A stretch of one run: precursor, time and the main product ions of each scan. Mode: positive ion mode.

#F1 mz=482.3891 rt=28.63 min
**large [50-100%]** 464.345, 465.371
**medium [10-50%]** 104.110, 341.344, 422.274, 447.277, 473.815
**small [0-10%]** 283.191, 320.144, 366.976, 397.433, 404.083, 406.297, 424.333, 426.173, 438.409, 439.388, 474.699

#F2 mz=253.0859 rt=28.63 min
**large [50-100%]** 108.925, 116.967, 168.981, 195.033, 229.920
**medium [10-50%]** 95.084, 132.961, 150.954, 193.000, 239.915
**small [0-10%]** 98.983, 109.100, 123.115, 126.935, 137.094, 211.029, 235.142, 235.203

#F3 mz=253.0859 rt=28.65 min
**large [50-100%]** 194.999, 211.070, 235.162
**medium [10-50%]** 59.051, 177.048, 193.039, 217.247
**small [0-10%]** 111.142, 115.104, 121.119, 135.173, 139.119, 151.166, 167.164, 169.000, 175.087, 189.180, 207.199

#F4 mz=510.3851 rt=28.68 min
**large [50-100%]** 104.106
**medium [10-50%]** 184.071, 510.383
**small [0-10%]** 124.998, 449.234

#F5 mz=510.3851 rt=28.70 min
**large [50-100%]** 449.297, 492.360, 493.382
**medium [10-50%]** 184.157, 425.166, 434.150, 447.148, 450.353, 454.245, 455.307, 465.436
**small [0-10%]** 167.997, 239.076, 240.037, 369.320, 452.290, 473.998, 494.082

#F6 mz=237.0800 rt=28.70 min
**large [50-100%]** 116.966, 195.033
**medium [10-50%]** 134.977
**small [0-10%]** 152.987, 227.922, 237.080

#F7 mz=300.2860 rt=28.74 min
**large [50-100%]** 229.920, 240.939
**medium [10-50%]** 94.913, 108.142, 138.148, 159.954, 177.789, 190.202, 225.002, 227.923, 239.917, 270.277, 274.963, 278.808, 282.278, 292.321

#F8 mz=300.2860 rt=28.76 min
**large [50-100%]** 283.294
**medium [10-50%]** 282.196
**small [0-10%]** 152.118, 160.160, 199.113, 254.115, 259.125

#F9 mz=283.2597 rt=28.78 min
**large [50-100%]** 265.180
**medium [10-50%]** 247.131, 266.251
**small [0-10%]** 157.136, 171.210, 177.222, 181.116, 185.129, 198.144, 199.174, 209.120, 213.216, 221.113, 223.091, 227.271, 237.140, 241.203, 248.107

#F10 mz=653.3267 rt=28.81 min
**large [50-100%]** 541.149, 597.211
**medium [10-50%]** 181.023, 329.092, 369.177, 409.057, 447.163
**small [0-10%]** 99.025, 147.115, 352.996, 385.155, 485.087, 621.300

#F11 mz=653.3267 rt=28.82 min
**large [50-100%]** 597.284
**medium [10-50%]** 369.192, 447.203
**small [0-10%]** 329.166, 385.242, 541.230

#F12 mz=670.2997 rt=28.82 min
**large [50-100%]** 184.070, 370.180, 614.263
**medium [10-50%]** 181.023, 313.114, 314.119, 369.177, 557.194, 558.200, 613.257
**small [0-10%]** 124.999, 170.115, 195.039, 227.127, 268.148, 283.105, 411.113, 571.060

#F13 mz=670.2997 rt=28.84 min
**large [50-100%]** 614.324, 653.254
**medium [10-50%]** 613.275
**small [0-10%]** 184.035, 355.213, 370.179, 386.261, 414.246, 558.253, 585.192, 609.498, 610.239, 611.552, 626.211, 651.977, 654.371

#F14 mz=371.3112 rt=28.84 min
**large [50-100%]** 195.033
**medium [10-50%]** 116.966, 329.002
**small [0-10%]** 118.982, 149.043, 151.039, 159.012, 192.895, 268.946, 283.045, 301.055, 310.305, 310.992, 353.040

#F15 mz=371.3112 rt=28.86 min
**large [50-100%]** 353.252
**medium [10-50%]** 128.979, 147.032, 241.158, 259.169, 283.055, 328.971, 355.128
**small [0-10%]** 194.993, 279.302, 281.067, 282.146, 295.031, 297.211, 310.360, 311.095, 313.074, 354.338

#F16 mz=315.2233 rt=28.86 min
**large [50-100%]** 117.068, 187.109, 315.222
**medium [10-50%]** 91.053, 212.903, 269.186, 274.964
**small [0-10%]** 131.083, 138.991, 147.078, 161.130, 187.072, 207.971, 227.139, 230.915, 240.006, 257.883, 296.326

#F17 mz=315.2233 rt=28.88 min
**large [50-100%]** 117.047, 187.116, 241.240, 269.212, 297.301
**medium [10-50%]** 147.141, 173.050, 193.132, 195.149, 213.125, 217.124, 256.145, 256.966, 259.119, 272.879, 283.323, 298.256, 306.696

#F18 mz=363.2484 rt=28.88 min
**large [50-100%]** 149.021, 251.121, 345.321
**medium [10-50%]** 123.115, 138.999, 252.264, 322.848
**small [0-10%]** 95.085, 109.100, 121.099, 133.083, 135.115, 149.105, 229.920, 271.958, 307.109, 313.282, 345.200

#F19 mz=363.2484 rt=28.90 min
**large [50-100%]** 247.078
**medium [10-50%]** 99.087, 148.999, 265.211, 345.234
**small [0-10%]** 251.184, 278.014, 303.054, 307.225, 317.395, 346.224, 355.273

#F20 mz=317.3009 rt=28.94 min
**large [50-100%]** 93.062, 299.233
**small [0-10%]** 89.087, 141.172, 189.078, 216.272, 217.259, 221.144, 241.279, 243.261, 255.230, 257.234, 261.284, 271.281, 281.283, 285.052, 289.307, 298.104

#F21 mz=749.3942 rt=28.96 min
**large [50-100%]** 183.994, 564.571, 653.473, 698.507
**medium [10-50%]** 185.018, 508.279, 563.622, 652.798, 693.344, 713.481, 731.566
**small [0-10%]** 364.379, 651.616, 654.284, 691.540, 704.479, 711.445, 714.800

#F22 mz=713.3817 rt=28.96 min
**large [50-100%]** 191.140
**medium [10-50%]** 369.176, 370.180, 371.184
**small [0-10%]** 97.074, 135.079, 162.915, 202.256, 318.138, 321.180, 323.197, 377.241, 385.757, 449.167, 488.680, 506.255, 640.336, 655.321

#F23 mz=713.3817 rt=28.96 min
**large [50-100%]** 655.396, 696.422
**medium [10-50%]** 377.202, 640.326, 653.401, 654.424
**small [0-10%]** 191.127, 321.216, 369.220, 370.295, 371.238, 422.354, 463.368, 528.183, 584.349, 695.558, 711.810

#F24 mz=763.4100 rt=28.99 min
**large [50-100%]** 111.090, 184.070, 675.310
**medium [10-50%]** 185.074
**small [0-10%]** 94.090, 100.127, 145.001, 150.930, 171.135, 186.075, 194.093, 268.971, 578.518, 640.623, 646.829, 665.449, 696.410

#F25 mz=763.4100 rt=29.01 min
**large [50-100%]** 578.623
**medium [10-50%]** 184.072, 328.164, 546.376, 577.697, 653.404, 665.604, 675.481, 703.191, 727.370, 736.511, 745.618, 746.583
**small [0-10%]** 666.317, 677.898, 720.401, 721.687, 747.655

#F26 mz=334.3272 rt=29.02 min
**large [50-100%]** 317.280
**medium [10-50%]** 95.084, 109.100, 123.115, 161.034, 299.270
**small [0-10%]** 97.100, 114.091, 121.099, 133.099, 135.115, 137.131, 149.131, 168.135, 209.094, 212.198, 264.230, 289.285

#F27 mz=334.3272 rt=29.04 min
**large [50-100%]** 317.281
**medium [10-50%]** 250.240, 299.285, 316.236
**small [0-10%]** 156.109, 170.194, 179.134, 196.207, 212.200, 224.262, 238.204, 240.121, 252.222, 254.256, 264.258, 274.137, 291.358, 298.245

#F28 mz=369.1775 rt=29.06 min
**large [50-100%]** 281.051
**medium [10-50%]** 147.103, 181.011, 327.128, 351.232
**small [0-10%]** 295.219, 299.118, 303.305, 309.318, 313.062, 333.111, 352.209

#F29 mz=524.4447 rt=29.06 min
**large [50-100%]** 133.084
**medium [10-50%]** 104.106, 177.110, 184.071, 208.981, 224.976, 250.991, 281.001, 283.171
**small [0-10%]** 97.100, 111.115, 117.089, 195.120, 239.146, 269.001, 463.253, 469.111, 507.416

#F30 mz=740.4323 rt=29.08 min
**large [50-100%]** 304.086, 369.177, 522.250, 549.267
**medium [10-50%]** 133.084, 146.980, 184.070, 213.122, 214.125, 219.171, 447.165, 548.262, 550.270
**small [0-10%]** 191.137, 312.022, 408.207, 438.333, 681.464

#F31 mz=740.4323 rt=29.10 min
**large [50-100%]** 653.383
**medium [10-50%]** 369.164, 522.300, 548.428, 549.333, 723.460
**small [0-10%]** 304.060, 425.211, 550.323, 641.522, 654.216, 655.250, 680.610, 681.517, 682.363, 696.468, 721.367, 722.486

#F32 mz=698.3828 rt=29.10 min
**large [50-100%]** 191.140, 311.290
**medium [10-50%]** 135.078, 149.094, 369.177, 541.148, 597.212
**small [0-10%]** 120.964, 121.100, 133.084, 163.145, 181.023, 329.092, 370.179, 409.059, 447.162, 653.270

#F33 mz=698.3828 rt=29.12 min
**large [50-100%]** 642.395, 653.297, 681.510
**medium [10-50%]** 311.335, 452.285, 508.317, 600.400
**small [0-10%]** 273.246, 381.236, 506.254, 578.448, 586.310, 597.409, 612.816, 638.334, 640.145, 654.490, 680.088

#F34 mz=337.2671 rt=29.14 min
**large [50-100%]** 319.271
**medium [10-50%]** 249.273, 277.234, 279.105, 291.289, 301.259, 320.155
**small [0-10%]** 123.142, 126.017, 177.215, 179.157, 253.241, 254.282, 255.165, 282.207, 295.127, 305.194, 307.261

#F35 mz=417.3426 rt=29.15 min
**large [50-100%]** 417.342
**medium [10-50%]** 138.126, 317.254, 320.254
**small [0-10%]** 94.064, 100.111, 140.105, 147.115, 159.114, 173.130, 190.156, 196.167, 208.166, 218.151, 266.208, 318.238, 335.265, 399.331

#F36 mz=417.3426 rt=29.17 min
**large [50-100%]** 317.257, 320.255, 335.286, 399.345
**medium [10-50%]** 138.079, 190.136, 196.144, 218.113, 236.239, 252.198, 262.228, 266.198, 280.210, 292.244, 300.224, 318.253
**small [0-10%]** 250.263, 289.274

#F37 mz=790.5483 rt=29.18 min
**large [50-100%]** 184.070
**medium [10-50%]** 133.084, 605.534
**small [0-10%]** 123.141, 124.997, 189.942, 262.069, 555.577, 555.624, 636.212, 649.484, 650.490, 780.184

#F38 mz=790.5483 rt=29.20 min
**large [50-100%]** 605.593
**medium [10-50%]** 184.044, 554.325, 692.618, 730.450, 731.503, 772.670, 773.641
**small [0-10%]** 257.177, 603.799, 645.636, 658.869, 666.481, 705.444, 719.899, 746.610, 774.582, 776.600

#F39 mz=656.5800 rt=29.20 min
**large [50-100%]** 600.208
**medium [10-50%]** 223.107, 370.181, 371.183, 372.185, 543.144, 544.144, 599.208
**small [0-10%]** 117.068, 133.084, 369.179, 425.139, 448.165, 449.166, 450.164, 558.961, 616.135, 650.542

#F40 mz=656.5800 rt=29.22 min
**large [50-100%]** 600.317
**medium [10-50%]** 370.197, 599.117, 639.429
**small [0-10%]** 369.304, 371.153, 372.130, 447.903, 449.176, 450.088, 483.248, 516.335, 542.041, 543.245, 544.260, 578.490, 601.173, 638.518

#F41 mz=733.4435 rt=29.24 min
**large [50-100%]** 184.026, 715.760, 716.513
**medium [10-50%]** 185.172, 417.199, 489.233, 544.467, 547.503, 604.346, 634.563, 648.170, 649.111, 673.300, 675.465, 677.610, 698.476, 714.841, 724.198

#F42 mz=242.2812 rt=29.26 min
**large [50-100%]** 224.190, 225.153
**medium [10-50%]** 136.108, 142.018, 182.038, 184.023, 198.056, 200.078, 206.053, 214.186
**small [0-10%]** 155.204, 168.025, 168.927, 179.040, 200.961, 207.076, 211.103, 212.063

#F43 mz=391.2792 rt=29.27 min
**large [50-100%]** 149.021
**small [0-10%]** 91.053, 92.057, 161.034, 167.031, 297.329, 298.334

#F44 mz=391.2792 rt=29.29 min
**large [50-100%]** 149.061, 279.118
**medium [10-50%]** 113.033, 166.971, 261.055, 373.354
**small [0-10%]** 251.066, 265.153, 333.284, 374.357

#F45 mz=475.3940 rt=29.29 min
**large [50-100%]** 419.208
**medium [10-50%]** 126.020, 363.158
**small [0-10%]** 104.106, 158.904, 175.055, 207.861, 248.819, 260.783, 272.841, 284.341, 357.228, 362.154, 367.145, 380.433, 406.100, 418.222, 473.307

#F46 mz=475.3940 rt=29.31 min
**large [50-100%]** 417.340, 419.250
**medium [10-50%]** 457.294
**small [0-10%]** 293.308, 318.216, 320.315, 350.310, 359.253, 390.000, 401.365, 415.381, 418.252, 420.321, 431.155, 433.427

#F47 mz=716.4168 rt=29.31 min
**large [50-100%]** 184.070, 191.140
**medium [10-50%]** 135.079, 151.073, 207.135, 509.084, 510.084, 511.082
**small [0-10%]** 133.084, 149.094, 163.109, 163.144, 165.089, 192.144, 219.172, 330.954, 528.093, 529.095

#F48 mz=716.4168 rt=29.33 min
**large [50-100%]** 207.082, 410.150
**medium [10-50%]** 508.425, 511.200, 548.157, 604.353, 660.338, 699.458
**small [0-10%]** 189.135, 191.079, 285.188, 503.410, 509.171, 510.172, 547.046, 642.350, 658.589, 698.694

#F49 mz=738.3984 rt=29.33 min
**large [50-100%]** 738.398
**medium [10-50%]** 213.122, 548.264
**small [0-10%]** 184.070, 191.140, 530.254, 532.272

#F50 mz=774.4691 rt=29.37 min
**large [50-100%]** 183.986, 774.474
**medium [10-50%]** 589.727, 756.582
**small [0-10%]** 185.042, 349.258, 396.443, 464.303, 556.200, 568.456, 665.611, 668.324, 671.323, 676.410, 700.507, 715.514, 742.650, 757.585

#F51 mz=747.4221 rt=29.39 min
**large [50-100%]** 183.995
**medium [10-50%]** 674.299, 729.435, 730.474
**small [0-10%]** 184.970, 463.217, 504.393, 547.446, 649.576, 662.118, 673.415, 687.446, 689.401, 691.490, 703.502, 728.692, 737.846

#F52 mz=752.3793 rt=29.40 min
**large [50-100%]** 722.331, 752.377
**medium [10-50%]** 213.122, 562.244
**small [0-10%]** 102.126, 184.071, 191.140, 506.183, 532.197, 680.283, 696.316, 720.387, 724.383

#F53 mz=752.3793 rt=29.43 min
**large [50-100%]** 722.364
**medium [10-50%]** 562.269, 696.312, 720.405, 737.366
**small [0-10%]** 546.312, 563.440, 651.385, 652.373, 653.334, 691.986, 695.391, 709.295, 723.436, 724.492, 733.676, 734.841, 735.638

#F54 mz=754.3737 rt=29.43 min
**large [50-100%]** 754.376
**medium [10-50%]** 102.126, 184.071, 213.122, 562.244, 563.246, 724.336
**small [0-10%]** 146.979, 191.140, 214.125, 219.171, 507.184, 564.251, 696.315, 697.316, 698.327, 723.326, 725.383

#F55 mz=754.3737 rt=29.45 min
**large [50-100%]** 563.287, 564.304, 695.535, 698.420, 724.306, 736.383, 739.419
**medium [10-50%]** 219.104, 536.317, 562.223, 653.566, 694.622, 696.395, 697.463, 721.436, 722.377, 723.418, 735.647

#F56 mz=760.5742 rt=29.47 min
**large [50-100%]** 183.973
**medium [10-50%]** 742.363
**small [0-10%]** 281.089, 283.048, 429.052, 430.044, 504.129, 505.148, 525.392, 547.424, 554.300, 570.387, 575.627, 619.729, 675.320, 697.442, 703.148, 743.601

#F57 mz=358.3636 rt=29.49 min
**large [50-100%]** 358.363
**medium [10-50%]** 318.852
**small [0-10%]** 106.085, 227.922, 229.920, 265.937, 267.964, 269.962, 328.847, 340.353

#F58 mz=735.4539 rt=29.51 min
**large [50-100%]** 184.070
**medium [10-50%]** 107.048, 185.074, 219.171, 400.144, 494.184
**small [0-10%]** 163.109

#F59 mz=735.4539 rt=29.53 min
**large [50-100%]** 494.166, 718.498
**medium [10-50%]** 183.950, 692.464, 700.665, 717.457
**small [0-10%]** 184.952, 479.229, 531.430, 550.449, 593.480, 606.353, 636.682, 662.482, 674.631, 677.551, 679.387, 716.735

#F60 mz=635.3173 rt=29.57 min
**large [50-100%]** 219.171, 523.193, 579.255
**medium [10-50%]** 163.109, 215.140, 241.191, 271.202, 279.111, 335.173, 361.092, 467.131, 635.316
**small [0-10%]** 159.078, 213.161, 223.048, 297.121, 411.071, 417.153

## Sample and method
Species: Homo sapiens
Mass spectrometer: LTQ Orbitrap Velos
Study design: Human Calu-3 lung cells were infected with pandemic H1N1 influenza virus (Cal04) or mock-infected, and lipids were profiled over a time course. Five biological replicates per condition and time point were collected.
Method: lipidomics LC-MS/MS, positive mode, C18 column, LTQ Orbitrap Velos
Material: cultured lung cells, lipid extract
Time: 12 h
Strain: Calu-3
Extract: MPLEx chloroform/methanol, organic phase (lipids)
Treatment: mock infection
Title: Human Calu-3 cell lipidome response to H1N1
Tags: omics, lipidomics, H7N9
